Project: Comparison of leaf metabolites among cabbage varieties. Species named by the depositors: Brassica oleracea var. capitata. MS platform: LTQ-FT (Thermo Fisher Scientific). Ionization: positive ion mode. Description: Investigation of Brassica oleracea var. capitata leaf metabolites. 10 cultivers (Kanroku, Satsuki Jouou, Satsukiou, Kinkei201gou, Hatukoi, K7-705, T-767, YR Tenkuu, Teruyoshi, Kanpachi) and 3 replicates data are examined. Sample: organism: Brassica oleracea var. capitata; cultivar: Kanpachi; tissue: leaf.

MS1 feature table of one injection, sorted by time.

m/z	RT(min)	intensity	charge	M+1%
376.031	5.51	3.4e3	-	-
376.021	5.54	1.9e3	-	-
1125.606	5.64	4.2e3	1	76
1140.578	5.64	1.9e3	-	-
986.310	5.67	2.6e3	-	-
265.954	5.75	2.3e4	-	-
1081.223	5.75	6.1e3	-	-
1139.577	5.75	3.3e3	-	-
308.021	5.75	2.4e3	-	-
818.414	5.85	4.0e4	2	79
609.239	5.85	3.1e4	-	-
540.612	5.85	2.2e4	3	95
1362.267	5.85	1.7e4	-	-
1101.633	5.85	1.7e4	-	-
307.989	5.85	1.1e4	-	-
609.229	5.85	1.0e4	-	-
269.948	5.85	1.0e4	-	-
309.986	5.85	7.8e3	-	-
1101.559	5.85	6.0e3	-	-
609.220	5.85	5.0e3	-	-
1218.522	5.85	4.4e3	-	-
1126.550	5.85	4.4e3	-	-
1103.641	5.85	4.1e3	-	-
1361.212	5.85	4.0e3	-	-
1361.714	5.85	2.4e3	-	-
235.189	5.85	1.5e3	-	-
267.951	5.87	4.3e4	-	-
625.276	5.87	3.4e4	-	-
1360.762	5.87	2.6e4	1	118
311.992	5.87	2.1e4	-	-
641.271	5.87	1.7e4	-	-
612.290	5.87	1.6e4	-	-
834.409	5.87	1.4e4	-	-
539.623	5.87	1.4e4	-	-
1102.618	5.87	1.3e4	1	30
818.397	5.87	9.5e3	-	-
1495.815	5.87	9.4e3	-	-
611.262	5.87	9.1e3	-	-
1080.556	5.87	8.7e3	3	130
269.810	5.87	8.6e3	-	-
611.300	5.87	8.5e3	-	-
818.872	5.87	7.6e3	-	-
378.040	5.87	7.1e3	-	-
265.949	5.87	7.0e3	-	-
269.813	5.87	6.5e3	-	-
223.495	5.87	5.6e3	-	-
818.344	5.87	5.5e3	-	-
1114.521	5.87	4.4e3	-	-
1119.654	5.87	4.1e3	-	-
821.367	5.90	9.8e2	-	-
608.267	5.98	6.1e3	-	-
1218.470	5.98	3.2e3	-	-
611.310	5.98	2.8e3	-	-
1220.566	6.05	4.9e3	-	-
835.411	6.05	4.1e3	-	-
308.977	6.05	3.9e3	-	-
613.276	6.05	3.3e3	-	-
267.951	6.08	2.3e4	-	-
579.271	6.08	5.9e3	-	-
359.744	6.08	4.3e3	-	-
1419.685	6.08	3.0e3	-	-
380.031	6.17	3.3e4	-	-
623.195	6.22	2.6e4	-	-
223.488	6.22	1.3e4	-	-
342.136	6.22	1.2e4	-	-
342.139	6.24	3.9e4	-	-
147.075	6.26	8.9e3	-	-
379.038	6.29	2.7e4	-	-
1141.658	6.29	1.0e4	-	-
377.032	6.29	7.0e3	-	-
1189.433	6.31	3.3e4	1	61
236.183	6.31	1.9e4	-	-
414.045	6.31	1.4e4	-	-
382.082	6.34	3.1e4	-	-
361.152	6.34	2.0e4	-	-
249.206	6.37	3.0e4	-	-
494.138	6.37	2.4e4	-	-
707.221	6.39	4.4e4	-	-
381.069	6.39	4.3e4	-	-
494.147	6.39	3.1e4	-	-
723.162	6.39	2.8e4	-	-
365.105	6.39	2.1e4	-	-
618.247	6.39	1.5e4	-	-
276.114	6.44	4.4e4	-	-
458.181	6.44	3.7e4	-	-
618.210	6.44	3.7e4	-	-
702.252	6.44	3.4e4	-	-
704.270	6.44	2.5e4	-	-
489.177	6.44	1.7e4	-	-
1174.406	6.46	4.4e4	-	-
832.293	6.46	4.1e4	-	-
505.176	6.46	3.7e4	-	-
864.319	6.46	3.4e4	-	-
723.181	6.46	2.1e4	-	-
1044.313	6.46	1.8e4	-	-
1027.355	6.49	4.5e4	-	-
379.038	6.49	3.5e4	-	-
685.209	6.49	2.4e4	-	-
223.489	6.49	1.5e4	-	-
836.252	6.49	1.4e4	-	-
610.298	6.49	1.2e4	-	-
377.041	6.53	3.5e4	-	-
783.217	6.53	3.5e4	-	-
432.171	6.53	2.6e4	-	-
1495.828	6.53	2.3e4	-	-
462.181	6.53	2.0e4	-	-
378.016	6.53	6.0e3	-	-
222.097	6.56	3.5e4	-	-
490.196	6.56	1.6e4	-	-
382.083	6.59	4.6e4	1	17
644.143	6.59	4.3e4	-	-
236.184	6.59	3.7e4	-	-
302.027	6.59	2.4e4	-	-
411.124	6.59	2.3e4	-	-
475.171	6.59	1.1e4	-	-
379.038	6.61	4.3e4	1	21
335.061	6.61	1.9e4	-	-
365.105	6.61	1.7e4	-	-
811.374	6.61	1.1e4	-	-
264.074	6.64	2.6e4	-	-
376.042	6.64	2.4e4	-	-
263.016	6.67	4.4e4	-	-
981.472	6.67	2.0e4	2	74
326.116	6.67	1.3e4	-	-
609.182	6.67	1.1e4	-	-
656.206	6.70	3.5e4	-	-
609.292	6.70	2.4e4	-	-
543.124	6.70	1.5e4	-	-
391.284	6.70	1.2e4	-	-
810.437	6.70	8.1e3	-	-
811.418	6.75	4.3e4	-	-
811.918	6.75	1.3e4	-	-
195.087	6.75	8.0e3	-	-
1139.651	6.77	4.3e4	1	68
571.234	6.77	3.7e4	-	-
266.232	6.77	3.3e4	-	-
810.900	6.77	1.9e4	2	93
242.085	6.77	1.7e4	-	-
625.276	6.77	1.4e4	-	-
610.274	6.77	1.3e4	-	-
263.011	6.77	1.1e4	-	-
612.207	6.77	8.7e3	-	-
147.076	6.80	2.7e4	-	-
611.287	6.80	2.6e4	-	-
810.372	6.80	2.2e4	2	76
235.184	6.80	9.8e3	-	-
242.083	6.80	8.7e3	-	-
378.040	6.83	2.5e4	-	-
540.612	6.83	2.0e4	-	-
380.022	6.83	1.1e4	-	-
249.206	6.89	3.8e4	-	-
1103.701	6.89	3.5e4	-	-
191.085	7.03	2.4e4	-	-
377.068	7.06	4.5e4	-	-
379.038	7.10	4.4e4	-	-
381.079	7.10	1.2e4	-	-
377.032	7.13	1.2e4	-	-
360.149	7.16	2.8e4	-	-
236.184	7.21	3.5e4	-	-
266.232	7.21	2.0e4	-	-
249.206	7.24	2.6e4	-	-
324.207	7.24	1.5e4	-	-
1139.650	7.27	3.1e4	1	64
381.034	7.27	2.2e4	-	-
379.038	7.30	4.6e4	-	-
360.149	7.30	4.3e4	-	-
378.039	7.33	3.0e4	-	-
251.069	7.33	2.2e4	-	-
147.076	7.33	1.8e4	-	-
391.284	7.36	1.4e4	-	-
382.029	7.39	1.6e4	-	-
610.273	7.39	1.4e4	-	-
610.210	7.39	1.4e4	-	-
198.097	7.39	1.2e4	-	-
223.487	7.39	1.1e4	-	-
223.484	7.48	1.1e4	-	-
811.919	7.51	3.0e4	-	-
381.035	7.51	2.1e4	-	-
224.185	7.51	1.4e4	-	-
641.270	7.54	1.2e4	-	-
380.037	7.54	9.0e3	-	-
811.400	7.57	1.6e4	-	-
325.113	7.57	1.0e4	-	-
223.487	7.57	7.3e3	-	-
540.946	7.60	2.4e4	-	-
469.353	7.60	1.5e4	-	-
308.000	7.60	1.2e4	-	-
1123.677	7.63	1.7e4	-	-
309.997	7.68	1.0e4	-	-
818.411	7.71	1.4e4	-	-
360.150	7.74	3.3e4	-	-
625.275	7.74	1.7e4	-	-
195.087	7.74	1.0e4	-	-
150.058	7.74	9.3e3	-	-
610.304	7.74	5.1e3	-	-
236.184	7.78	3.1e4	-	-
224.185	7.78	1.5e4	-	-
242.086	7.78	6.8e3	-	-
159.113	7.81	1.1e4	-	-
381.035	7.84	1.7e4	-	-
382.029	7.84	1.6e4	-	-
235.183	7.96	2.0e4	-	-
1124.678	7.96	1.2e4	-	-
1102.737	7.96	8.1e3	-	-
147.076	8.02	8.0e3	-	-
381.035	8.05	1.5e4	-	-
424.039	8.05	9.9e3	-	-
391.284	8.05	9.4e3	-	-
1121.730	8.12	1.0e4	-	-
223.487	8.12	8.4e3	-	-
210.060	8.17	1.7e4	-	-
249.206	8.24	2.7e4	-	-
344.082	8.24	9.9e3	-	-
541.117	8.24	8.3e3	-	-
377.068	8.24	6.8e3	-	-
381.035	8.27	2.0e4	-	-
551.852	8.27	1.4e4	-	-
379.967	8.27	1.1e4	-	-
223.483	8.27	7.5e3	-	-
441.075	8.27	5.0e3	-	-
1119.645	8.30	6.2e3	-	-
210.061	8.33	4.1e4	-	-
236.184	8.33	2.7e4	-	-
391.284	8.33	1.1e4	-	-
230.990	8.37	1.3e4	-	-
607.263	8.37	7.0e3	-	-
906.427	8.42	1.4e4	-	-
310.113	8.42	1.2e4	-	-
380.037	8.42	9.2e3	-	-
424.040	8.45	2.7e4	-	-
437.972	8.45	2.2e4	-	-
541.119	8.45	1.0e4	-	-
441.054	8.45	9.0e3	-	-
443.062	8.45	8.4e3	-	-
143.118	8.45	5.5e3	-	-
159.113	8.48	2.4e4	-	-
409.019	8.48	2.0e4	-	-
198.185	8.48	1.3e4	-	-
1119.659	8.51	5.0e3	-	-
344.083	8.55	1.4e4	-	-
818.913	8.55	8.6e3	-	-
438.980	8.58	2.5e4	-	-
402.087	8.58	2.1e4	-	-
329.006	8.58	1.1e4	-	-
906.929	8.61	1.6e4	-	-
377.067	8.65	7.3e3	-	-
143.118	8.65	6.4e3	-	-
294.263	8.68	8.7e3	-	-
402.087	8.72	2.4e4	-	-
210.058	8.72	1.3e4	-	-
541.281	8.72	1.2e4	-	-
223.480	8.72	8.2e3	-	-
551.330	8.72	6.7e3	-	-
1119.643	8.72	6.1e3	-	-
810.952	8.72	5.9e3	-	-
1495.830	8.75	1.1e4	-	-
218.066	8.75	7.5e3	-	-
266.236	8.75	4.2e3	-	-
437.972	8.78	3.3e4	-	-
438.980	8.78	2.7e4	-	-
438.967	8.78	5.1e3	-	-
249.206	8.81	2.1e4	-	-
230.990	8.81	1.4e4	-	-
195.087	8.81	1.3e4	-	-
329.006	8.84	1.2e4	-	-
610.305	8.84	6.5e3	-	-
377.068	8.92	1.3e4	-	-
309.094	8.92	6.3e3	-	-
266.232	8.96	3.6e4	-	-
224.185	8.96	9.9e3	-	-
437.960	8.96	4.4e3	-	-
329.006	8.99	9.1e3	-	-
198.185	8.99	7.8e3	-	-
230.990	8.99	7.2e3	-	-
438.969	8.99	5.4e3	-	-
195.087	9.02	3.9e3	-	-
210.063	9.05	3.3e3	-	-
294.264	9.09	9.2e3	-	-
394.094	9.14	1.0e4	-	-
195.087	9.17	8.8e3	-	-
309.998	9.20	8.1e3	-	-
613.210	9.20	8.0e3	-	-
207.159	9.20	7.1e3	-	-
391.284	9.23	1.0e4	-	-
811.439	9.23	5.7e3	-	-
236.186	9.23	4.5e3	-	-
224.185	9.27	1.2e4	-	-
329.006	9.27	9.3e3	-	-
810.453	9.27	6.5e3	-	-
376.023	9.27	4.5e3	-	-
223.484	9.30	7.6e3	-	-
1104.703	9.30	7.0e3	-	-
811.879	9.30	4.6e3	-	-
610.294	9.35	8.2e3	-	-
381.035	9.42	1.5e4	-	-
143.118	9.45	4.1e3	-	-
610.211	9.49	1.1e4	-	-
540.937	9.49	5.4e3	-	-
811.918	9.52	2.3e4	-	-
470.356	9.52	1.2e4	-	-
810.436	9.52	1.1e4	-	-
1147.755	9.57	1.1e4	-	-
382.029	9.57	1.0e4	-	-
324.207	9.57	9.5e3	-	-
379.038	9.61	3.8e4	-	-
1119.648	9.61	6.8e3	-	-
391.284	9.64	9.5e3	-	-
469.353	9.67	2.8e4	-	-
551.351	9.67	1.8e4	-	-
609.234	9.67	5.5e3	-	-
1139.650	9.71	1.0e4	-	-
376.023	9.71	3.2e3	-	-
198.185	9.74	1.0e4	-	-
469.353	9.79	2.6e4	-	-
249.206	9.83	1.7e4	-	-
1146.752	9.86	1.4e4	-	-
195.087	9.86	9.4e3	-	-
818.915	9.90	1.0e4	-	-
753.067	9.90	8.3e3	-	-
810.955	9.90	6.1e3	-	-
612.208	9.93	1.7e4	-	-
551.853	9.93	1.5e4	-	-
381.035	9.93	1.4e4	-	-
377.032	9.93	8.1e3	-	-
382.029	9.97	1.1e4	-	-
308.000	9.97	9.1e3	-	-
223.475	9.97	8.5e3	-	-
607.264	9.97	8.2e3	-	-
171.076	10.01	1.7e4	-	-
377.065	10.04	3.6e4	-	-
377.059	10.04	3.0e4	-	-
259.092	10.04	1.6e4	-	-
324.207	10.04	1.1e4	-	-
1102.622	10.04	7.0e3	-	-
818.896	10.04	4.8e3	-	-
224.185	10.11	1.2e4	-	-
309.997	10.11	9.9e3	-	-
409.017	10.14	4.0e4	-	-
437.971	10.14	3.2e4	-	-
380.038	10.14	9.3e3	-	-
162.075	10.14	5.1e3	-	-
223.475	10.17	6.5e3	-	-
322.077	10.20	3.6e4	-	-
210.058	10.20	2.9e4	-	-
234.060	10.20	2.0e4	-	-
162.076	10.20	1.9e4	-	-
329.006	10.20	1.0e4	-	-
294.264	10.20	9.5e3	-	-
619.056	10.20	8.8e3	-	-
610.298	10.20	8.0e3	-	-
210.059	10.25	3.0e4	-	-
631.007	10.25	2.0e4	-	-
601.045	10.25	1.9e4	-	-
323.145	10.25	1.4e4	-	-
599.057	10.25	1.4e4	-	-
567.015	10.25	1.2e4	1	56
409.008	10.25	1.1e4	-	-
382.029	10.25	1.1e4	-	-
437.960	10.25	9.5e3	-	-
402.077	10.25	8.9e3	-	-
907.429	10.25	8.9e3	-	-
230.990	10.27	1.4e4	-	-
234.061	10.30	1.8e4	-	-
906.428	10.30	1.5e4	2	93
381.035	10.30	1.5e4	-	-
438.968	10.30	6.0e3	-	-
249.206	10.36	1.8e4	-	-
143.118	10.36	6.1e3	-	-
236.184	10.39	3.4e4	-	-
551.853	10.39	1.1e4	-	-
198.185	10.39	7.4e3	-	-
379.038	10.42	3.9e4	1	19
391.284	10.42	1.1e4	-	-
224.185	10.47	9.9e3	-	-
267.236	10.47	6.5e3	-	-
195.087	10.50	8.4e3	-	-
281.008	10.50	5.7e3	-	-
164.074	10.57	8.2e3	-	-
224.012	10.57	5.2e3	-	-
308.000	10.60	1.1e4	-	-
266.232	10.63	3.1e4	-	-
469.353	10.63	2.9e4	-	-
810.954	10.63	5.0e3	-	-
469.340	10.63	4.0e3	-	-
378.043	10.68	9.6e3	-	-
1119.642	10.68	7.1e3	-	-
195.087	10.77	8.0e3	-	-
332.134	10.80	3.7e4	-	-
332.131	10.80	6.9e3	-	-
381.035	10.83	2.0e4	-	-
259.088	10.83	1.6e4	-	-
391.284	10.83	1.2e4	-	-
198.185	10.83	8.9e3	-	-
810.452	10.83	6.8e3	-	-
259.091	10.86	2.1e4	-	-
813.219	10.86	7.7e3	-	-
640.285	10.86	7.4e3	-	-
1146.752	10.90	1.7e4	-	-
223.477	10.90	7.8e3	-	-
249.206	10.93	1.5e4	-	-
